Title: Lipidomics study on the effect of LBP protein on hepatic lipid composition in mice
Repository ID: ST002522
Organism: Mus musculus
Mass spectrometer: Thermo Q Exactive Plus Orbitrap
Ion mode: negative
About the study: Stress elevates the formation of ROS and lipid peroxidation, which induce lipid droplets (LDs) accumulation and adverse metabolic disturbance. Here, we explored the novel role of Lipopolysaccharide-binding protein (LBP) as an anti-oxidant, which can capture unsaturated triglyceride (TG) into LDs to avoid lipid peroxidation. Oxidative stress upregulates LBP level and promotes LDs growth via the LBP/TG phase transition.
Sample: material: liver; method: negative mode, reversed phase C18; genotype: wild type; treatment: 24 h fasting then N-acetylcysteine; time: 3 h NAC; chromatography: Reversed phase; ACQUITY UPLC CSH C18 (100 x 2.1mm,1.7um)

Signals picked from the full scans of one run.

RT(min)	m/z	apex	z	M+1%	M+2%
3.29	650.3667	1.7e5	-	-	-
3.29	454.2854	1.7e5	-	-	-
3.29	454.1135	1.6e5	-	-	-
3.29	382.1614	1.5e5	-	-	-
3.29	309.1739	1.5e5	-	-	-
3.29	522.3561	1.1e5	-	-	-
3.29	462.8796	1.1e5	-	-	-
3.29	546.2818	1.1e5	-	-	-
3.29	692.6205	1.0e5	-	-	-
3.29	293.2123	9.1e4	-	-	-
3.29	458.8617	8.5e4	-	-	-
3.29	766.5403	8.2e4	-	-	-
3.29	626.3674	7.7e4	-	-	-
3.29	700.4006	7.4e4	-	-	-
3.29	606.3771	7.2e4	-	-	-
3.29	802.5610	7.1e4	-	-	-
3.29	833.4981	6.7e4	-	-	-
3.29	785.5371	6.6e4	-	-	-
3.29	830.5208	6.6e4	-	-	-
3.29	493.2422	6.4e4	-	-	-
3.29	954.6634	6.3e4	-	-	-
3.29	499.3087	6.1e4	-	-	-
3.31	206.9722	7.6e5	-	-	-
3.31	390.8705	5.5e5	1	23	13
3.31	437.3044	4.7e5	1	42	18
3.31	532.3022	4.3e5	1	36	-
3.31	325.1841	3.3e5	1	18	-
3.31	429.2662	3.1e5	1	26	-
3.31	559.4733	3.0e5	1	35	-
3.31	656.3970	2.9e5	1	38	-
3.31	339.1999	2.8e5	1	26	-
3.31	440.8888	2.7e5	-	-	-
3.31	568.2683	2.6e5	1	27	-
3.31	565.3597	2.5e5	-	-	-
3.31	452.3380	2.4e5	1	27	-
3.31	248.9611	2.3e5	-	-	-
3.31	384.3119	2.1e5	-	-	-
3.31	396.8908	1.9e5	-	-	-
3.31	544.2675	1.9e5	-	-	-
3.31	386.2369	1.9e5	-	-	-
3.31	233.9297	1.9e5	-	-	-
3.31	446.3277	1.8e5	-	-	-
3.31	612.3295	1.8e5	-	-	-
3.31	689.5178	1.6e5	-	-	-
3.31	487.3275	1.6e5	-	-	-
3.31	360.8809	1.6e5	-	-	-
3.31	499.3277	1.4e5	-	-	-
3.31	311.2227	1.3e5	-	-	-
3.31	422.1617	1.3e5	-	-	-
3.31	826.4881	1.2e5	-	-	-
3.31	400.2528	1.2e5	-	-	-
3.31	701.3968	1.2e5	1	43	-
3.31	294.9531	1.1e5	-	-	-
3.31	236.0959	1.1e5	-	-	-
3.31	489.3044	1.1e5	-	-	-
3.31	630.4794	1.1e5	-	-	-
3.31	668.2776	1.1e5	-	-	-
3.31	717.5485	1.0e5	-	-	-
3.31	388.8750	1.0e5	-	-	-
3.31	393.8936	1.0e5	-	-	-
3.31	520.9100	9.7e4	-	-	-
3.31	221.0243	9.7e4	-	-	-
3.31	459.1156	9.5e4	-	-	-
3.31	297.1529	9.1e4	-	-	-
3.31	439.8886	8.9e4	-	-	-
3.31	453.1128	8.9e4	-	-	-
3.31	338.2700	8.9e4	-	-	-
3.31	501.3053	8.8e4	-	-	-
3.31	505.3350	8.7e4	-	-	-
3.31	417.2854	8.5e4	-	-	-
3.31	396.2440	8.4e4	-	-	-
3.31	319.2277	8.2e4	-	-	-
3.31	850.5608	8.2e4	-	-	-
3.31	531.2764	8.0e4	-	-	-
3.31	404.8819	7.0e4	-	-	-
3.31	600.3239	6.9e4	-	-	-
3.31	725.4252	6.9e4	-	-	-
3.31	388.2529	6.9e4	-	-	-
3.31	509.3293	6.8e4	-	-	-
3.31	511.2159	6.7e4	-	-	-
3.31	686.4028	6.5e4	-	-	-
3.31	203.0597	6.4e4	-	-	-
3.31	483.2730	6.3e4	-	-	-
3.31	650.8682	6.1e4	2	118	-
3.33	243.0620	7.0e5	1	8	-
3.33	378.9184	5.2e5	-	-	-
3.33	235.9258	5.1e5	-	-	-
3.33	408.1609	5.0e5	1	32	-
3.33	208.0645	5.0e5	-	-	-
3.33	708.4882	4.3e5	1	56	-
3.33	631.4758	4.1e5	1	43	-
3.33	299.9189	3.7e5	-	-	-
3.33	368.2628	3.6e5	-	-	-
3.33	249.9778	3.4e5	-	-	-
3.33	304.9138	2.8e5	-	-	-
3.33	325.2382	2.2e5	1	25	-
3.33	663.5026	2.1e5	1	37	-
3.33	810.4933	1.6e5	-	-	-
3.33	372.9017	1.6e5	-	-	-
3.33	945.6328	1.6e5	1	66	-
3.33	289.0677	1.5e5	-	-	-
3.33	347.2201	1.5e5	-	-	-
3.33	371.2409	1.5e5	-	-	-
3.33	865.7110	1.4e5	1	67	-
3.33	470.1603	1.3e5	-	-	-
3.33	328.9036	1.2e5	-	-	-
3.33	436.3198	1.2e5	-	-	-
3.33	288.9364	1.2e5	-	-	-
3.33	640.4022	1.1e5	-	-	-
3.33	597.1104	1.0e5	-	-	-
3.33	387.1143	1.0e5	-	-	-
3.33	624.3880	9.6e4	-	-	-
3.33	711.4520	8.9e4	-	-	-
3.33	464.8780	8.6e4	-	-	-
3.33	405.2656	8.2e4	-	-	-
3.33	467.2999	8.1e4	-	-	-
3.33	808.4780	7.6e4	-	-	-
3.33	296.2312	7.6e4	-	-	-
3.33	619.2897	7.5e4	-	-	-
3.33	326.9036	7.2e4	-	-	-
3.33	344.1355	7.2e4	-	-	-
3.33	429.1587	6.8e4	-	-	-
3.33	828.5014	6.3e4	-	-	-
3.35	369.2649	3.9e5	1	19	-
3.35	514.8933	2.6e5	-	-	-
3.35	256.9549	1.6e5	-	-	-
3.35	491.1901	1.6e5	-	-	-
3.35	455.1129	1.5e5	-	-	-
3.35	600.2901	1.4e5	-	-	-
3.35	520.2664	1.3e5	-	-	-
3.35	752.4511	1.1e5	-	-	-
3.35	353.2000	1.1e5	-	-	-
3.35	379.1296	9.6e4	-	-	-
3.35	371.2802	8.7e4	-	-	-
3.35	669.4576	8.7e4	-	-	-
3.35	371.9009	7.0e4	-	-	-
3.35	398.8863	7.0e4	-	-	-
3.35	836.5076	6.6e4	-	-	-
3.35	480.1814	6.5e4	-	-	-
3.38	242.9432	4.0e5	-	-	-
3.38	681.4226	1.5e5	-	-	-
3.38	576.8641	1.2e5	-	-	-
3.38	852.5057	6.1e4	-	-	-
3.40	490.3301	3.3e5	-	-	-
3.40	339.2540	2.5e5	1	29	-
3.40	508.8764	1.9e5	-	-	-
3.40	452.9225	1.7e5	-	-	-
3.40	226.9656	1.6e5	-	-	-
3.40	461.2010	1.3e5	-	-	-
3.40	542.3157	1.2e5	-	-	-
3.40	415.2081	7.8e4	-	-	-
3.40	279.0388	7.5e4	-	-	-
3.40	811.4966	6.5e4	-	-	-
3.42	293.1757	1.1e6	1	20	-
3.42	381.1654	4.6e5	-	-	-
3.42	446.9059	3.6e5	-	-	-
3.42	316.9477	3.0e5	-	-	-
3.42	470.2889	2.3e5	1	40	-
3.42	534.1541	2.2e5	1	41	-
3.42	683.4383	2.2e5	1	40	-
3.42	485.3114	2.1e5	-	-	-
3.42	457.1132	2.1e5	1	22	-
3.42	473.3058	2.0e5	1	45	-
3.42	582.8810	1.4e5	-	-	-
3.42	414.1269	1.2e5	-	-	-
3.42	451.1144	1.1e5	-	-	-
3.42	402.8847	1.0e5	-	-	-
3.42	699.4307	9.1e4	-	-	-
3.42	422.2699	8.9e4	-	-	-
3.42	530.8672	8.5e4	-	-	-
3.42	395.2805	8.3e4	-	-	-
3.42	367.2469	8.3e4	-	-	-
3.42	812.5076	7.9e4	-	-	-
3.42	478.3331	7.4e4	-	-	-
3.42	694.6346	6.9e4	-	-	-
3.42	378.1510	6.4e4	-	-	-
3.42	396.1375	6.4e4	-	-	-
3.42	598.8556	6.3e4	-	-	-
3.42	497.3118	6.1e4	-	-	-
3.45	466.3307	9.5e5	1	27	5
3.45	667.4435	2.8e5	1	45	-
3.45	340.2854	2.3e5	1	17	-
3.45	562.3130	2.1e5	1	31	-
3.45	236.1051	1.9e5	-	-	-
3.45	447.1458	1.9e5	-	-	-
3.45	665.4277	1.5e5	-	-	-
3.45	449.2696	9.3e4	-	-	-
3.45	492.3263	6.2e4	-	-	-
3.47	561.3584	5.0e5	1	36	-
3.47	380.3168	4.5e5	1	22	-
3.47	483.3329	3.1e5	1	36	-
3.47	381.2646	2.4e5	1	22	-
3.47	515.3521	2.0e5	1	33	-
3.47	630.3005	8.7e4	-	-	-
3.49	341.1423	2.6e5	-	-	-
3.49	551.3292	1.5e5	1	39	-
3.49	620.3758	9.0e4	1	43	-
3.49	277.1226	6.2e4	-	-	-
3.51	692.4118	3.2e5	1	54	-
3.51	491.3210	1.9e5	-	-	-
3.51	516.1819	1.3e5	1	32	-
3.51	448.1481	1.1e5	-	-	-
3.51	744.4237	6.8e4	-	-	-
3.51	511.2159	6.1e4	-	-	-
3.54	708.4068	6.9e5	1	58	-
3.54	397.2364	2.5e5	1	31	-
3.54	553.4589	9.2e4	1	52	-
3.54	458.1769	8.8e4	-	-	-
3.54	732.4053	7.3e4	1	70	-
3.54	659.5053	6.9e4	-	-	-
3.56	758.4223	2.8e5	1	57	24
3.56	427.1793	1.4e5	-	-	-
3.56	675.3356	9.7e4	1	46	-
3.56	742.4283	9.0e4	-	-	-
3.56	459.2062	6.6e4	-	-	-
3.56	570.4493	6.1e4	-	-	-
3.58	474.1713	3.2e5	1	36	-
3.58	445.1686	8.5e4	-	-	-
3.58	784.4384	6.6e4	1	76	-
3.61	428.3170	6.4e5	1	33	5
3.61	455.1898	3.0e5	1	37	-
3.61	734.4226	2.7e5	1	52	20
3.61	587.3744	2.3e5	1	37	-
3.61	355.2642	1.9e5	1	24	-
3.61	325.2748	1.5e5	1	27	-
3.61	718.4273	8.3e4	1	60	-
3.61	541.3683	7.3e4	-	-	-
3.63	481.3323	1.7e5	1	44	-
3.63	701.3516	1.6e5	1	43	18
3.63	653.4637	1.2e5	1	47	-
3.63	668.4114	1.0e5	1	55	-
3.63	577.3456	8.7e4	-	-	-
3.63	646.3907	6.7e4	1	54	-
3.65	684.4067	2.6e5	1	50	21
3.65	412.1559	1.2e5	-	-	-
3.65	403.1792	9.0e4	1	20	-
3.68	367.1581	4.1e5	1	23	-
3.68	710.4184	1.7e5	1	58	20
3.68	421.1691	8.3e4	-	-	-
3.70	450.1715	4.0e5	1	33	6
3.70	305.2484	2.6e5	1	21	-
3.70	398.2700	1.7e5	1	31	-
3.70	760.5195	6.3e4	1	53	-
3.72	447.3117	5.6e5	1	27	-
3.72	368.3169	4.8e5	1	25	-
3.72	445.3287	1.1e5	1	26	-
3.72	434.1764	9.6e4	1	31	-
3.72	497.3296	9.4e4	1	31	-
3.79	465.2651	1.1e5	-	-	-
3.82	663.2506	1.2e5	1	32	-
3.82	953.5996	8.9e4	1	59	26
3.84	601.2801	3.1e5	1	33	8
3.84	550.2826	3.1e5	1	35	-
3.84	595.2632	1.2e5	1	32	-
3.84	523.2628	1.1e5	-	-	-
3.84	737.2545	9.1e4	-	-	-
3.84	731.2372	7.6e4	1	41	-
3.84	472.1556	6.8e4	-	-	-
3.86	669.2675	1.8e5	1	36	-
3.86	354.3011	1.2e5	1	24	-
3.89	403.2641	2.3e5	1	34	-
3.89	448.1563	1.1e5	1	32	-
3.89	763.4102	7.0e4	-	-	-
3.91	781.4204	1.1e5	1	53	24
3.91	859.5376	7.4e4	1	67	-
3.93	596.3941	3.8e5	1	34	9
3.93	394.3325	1.6e5	1	26	-
3.93	393.1736	6.5e4	1	34	-
4.00	305.2485	2.5e5	1	22	-
4.00	622.4097	1.3e5	-	-	-
4.00	779.4041	9.3e4	1	51	-
4.00	765.4257	7.0e4	1	51	-
4.03	710.4221	1.3e5	1	49	25
4.03	736.4378	1.1e5	1	62	22
4.05	476.1871	4.9e5	1	35	7
4.05	460.1925	1.5e5	1	30	-
4.07	762.4534	2.8e5	1	59	-
4.07	429.1948	1.1e5	-	-	-
4.07	447.1843	1.1e5	-	-	-
4.12	686.4224	4.6e5	1	56	19
4.12	437.3039	2.5e5	1	29	28
4.12	670.4283	2.3e5	1	55	-
4.12	722.5041	1.7e5	1	44	-
4.12	634.3912	1.5e5	-	-	-
4.12	518.1976	1.1e5	-	-	-
4.12	655.3995	9.3e4	1	42	-
4.12	479.1946	8.4e4	-	-	-
4.12	684.4378	7.4e4	-	-	-
4.12	618.3960	7.3e4	-	-	-
4.14	331.2642	8.8e5	1	28	-
4.14	447.3326	6.0e5	1	24	-
4.14	399.2514	1.3e5	-	-	-
4.14	468.8965	9.3e4	-	-	-
4.14	390.1270	8.7e4	-	-	-
4.14	441.2261	7.8e4	-	-	-
4.14	767.6222	7.2e4	-	-	-
4.17	293.1758	1.1e6	-	-	-
4.17	353.1638	7.4e5	1	18	-
4.17	206.9722	6.2e5	-	-	-
4.17	299.2590	4.0e5	1	19	-
4.17	235.9258	3.6e5	-	-	-
4.17	667.4434	3.5e5	1	43	-
4.17	243.0620	3.5e5	-	-	-
4.17	353.2697	3.1e5	1	28	12
4.17	510.1536	2.4e5	1	34	-
4.17	608.3968	2.3e5	1	36	-
4.17	362.9409	1.9e5	1	23	-
4.17	431.1123	1.9e5	-	-	-
4.17	681.4222	1.8e5	-	-	-
4.17	367.2852	1.8e5	-	-	-
4.17	430.1134	1.7e5	-	-	-
4.17	236.1051	1.7e5	-	-	-
4.17	763.5519	1.4e5	1	43	-
4.17	347.2407	1.3e5	-	-	-
4.17	432.1138	1.3e5	-	-	-
4.17	458.8617	1.1e5	-	-	-
4.17	440.1719	1.1e5	-	-	-
4.17	289.0677	9.9e4	-	-	-
4.17	493.2413	9.8e4	-	-	-
4.17	360.8807	8.8e4	-	-	-
4.17	522.1940	8.5e4	-	-	-
4.17	371.9007	8.1e4	-	-	-
4.17	355.1839	8.1e4	-	-	-
4.17	789.5672	7.2e4	-	-	-
4.17	215.0323	6.9e4	-	-	-
4.17	677.4256	6.9e4	-	-	-
4.17	492.1952	6.8e4	-	-	-
4.19	362.8753	8.7e5	1	24	7
4.19	502.2235	7.0e5	1	26	-
4.19	508.3407	6.0e5	1	28	-
4.19	414.3048	5.3e5	1	31	-
4.19	299.9189	5.0e5	1	15	-
4.19	390.8704	5.0e5	1	23	-
4.19	384.1610	4.1e5	1	30	-
4.19	229.9369	3.2e5	-	-	-
4.19	371.1530	3.1e5	1	27	-
4.19	1470.1822	3.0e5	1	79	31
4.19	256.9549	2.7e5	-	-	-
4.19	456.2185	2.6e5	-	-	-
4.19	433.1131	2.4e5	1	26	44
4.19	394.8911	2.2e5	-	-	-
4.19	576.8641	2.2e5	-	-	-
4.19	520.9100	2.1e5	-	-	-
4.19	473.2687	1.9e5	1	33	-
4.19	683.4383	1.6e5	-	-	-
4.19	427.1142	1.4e5	-	-	-
4.19	294.9532	1.3e5	-	-	-
4.19	402.8848	1.3e5	-	-	-
4.19	445.2756	1.2e5	-	-	-
4.19	221.1544	1.2e5	-	-	-
4.19	592.4021	1.1e5	1	45	-
4.19	526.8486	1.0e5	-	-	-
4.19	439.8884	9.3e4	-	-	-
4.19	398.1614	9.1e4	-	-	-
4.19	242.1759	8.5e4	-	-	-
4.19	210.9492	7.8e4	-	-	-
4.19	221.0243	7.1e4	-	-	-
4.19	576.3296	6.8e4	-	-	-
4.19	582.4795	6.5e4	-	-	-
4.19	721.5797	6.4e4	-	-	-
4.19	570.8477	6.3e4	-	-	-
4.19	666.8428	6.1e4	-	-	-
4.21	232.9309	6.3e5	1	17	-
4.21	583.4759	2.9e5	1	41	-
4.21	582.8814	2.6e5	1	13	-
4.21	373.2400	2.4e5	1	21	-
4.21	423.1458	1.7e5	-	-	-
4.21	226.9656	1.5e5	-	-	-
4.21	644.8515	1.2e5	-	-	-
4.21	301.2382	1.1e5	-	-	-
4.21	393.8935	1.0e5	-	-	-
4.21	506.3522	9.8e4	-	-	-
4.21	535.3075	9.1e4	-	-	-
4.21	429.1124	8.8e4	-	-	-
4.21	834.5506	8.7e4	1	46	-
4.21	592.8379	8.7e4	-	-	-
4.21	338.1973	7.9e4	-	-	-
4.21	570.2112	7.8e4	-	-	-
4.21	536.8841	7.6e4	-	-	-
4.21	248.9216	7.5e4	-	-	-
4.21	344.8645	6.9e4	-	-	-
4.21	594.8372	6.9e4	-	-	-
4.21	437.2007	6.5e4	-	-	-
4.21	712.4591	6.4e4	-	-	-
4.21	326.9036	6.3e4	-	-	-
4.24	467.1897	1.4e5	-	-	-
4.24	663.4130	1.1e5	1	53	-
4.24	682.4227	9.2e4	-	-	-
4.24	404.8817	8.2e4	-	-	-
4.24	372.1376	7.4e4	-	-	-
4.24	354.1507	6.9e4	-	-	-
4.24	604.8728	6.8e4	-	-	-
4.26	598.8553	1.0e5	-	-	-
4.26	633.4374	9.2e4	1	42	-
4.26	613.3364	7.7e4	-	-	-
4.28	294.1790	2.1e5	-	-	-
4.28	701.3458	1.5e5	-	-	-
4.28	530.8667	1.3e5	-	-	-
4.28	692.6201	6.8e4	-	-	-
4.30	620.4118	5.7e5	1	53	-
